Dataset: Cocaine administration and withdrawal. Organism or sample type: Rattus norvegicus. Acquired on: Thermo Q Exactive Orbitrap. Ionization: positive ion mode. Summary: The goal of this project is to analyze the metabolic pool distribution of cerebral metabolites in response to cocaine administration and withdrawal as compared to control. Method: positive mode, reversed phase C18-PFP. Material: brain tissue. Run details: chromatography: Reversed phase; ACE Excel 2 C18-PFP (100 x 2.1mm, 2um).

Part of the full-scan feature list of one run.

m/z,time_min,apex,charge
449.1,1.95,2.9e4,-
212.1,1.95,9.7e4,-
219.2,1.95,6.1e4,-
343.1,1.95,5.0e4,-
226.1,1.95,4.3e4,-
514.0,1.95,3.0e4,-
246.2,1.96,3.4e4,-
176.1,1.96,3.3e4,-
249.2,1.97,9.8e4,-
526.5,1.97,4.8e4,1
164.9,1.97,4.6e4,-
263.9,1.97,4.1e4,-
149.3,1.97,3.9e4,-
351.3,1.97,3.3e4,-
281.3,1.97,3.2e4,-
234.1,1.98,3.7e4,-
95.8,1.98,1.0e5,-
223.2,1.98,6.3e4,-
260.2,1.98,4.3e4,-
437.7,1.99,3.9e4,-
373.1,1.99,3.8e4,-
319.0,2.00,5.0e4,-
492.1,2.00,6.4e4,1
242.1,2.00,5.8e4,-
451.6,2.00,4.8e4,-
238.2,2.01,4.1e4,-
382.0,2.02,8.8e4,1
519.9,2.02,8.1e4,1
576.8,2.02,6.2e4,-
184.1,2.02,5.2e4,-
536.8,2.02,4.1e4,-
600.9,2.02,2.9e4,-
473.2,2.03,5.7e4,1
203.1,2.03,4.4e4,-
380.2,2.03,4.3e4,-
714.3,2.03,4.4e4,-
341.3,2.03,4.1e4,-
432.1,2.03,3.3e4,-
257.1,2.04,1.0e5,-
386.1,2.04,7.8e4,1
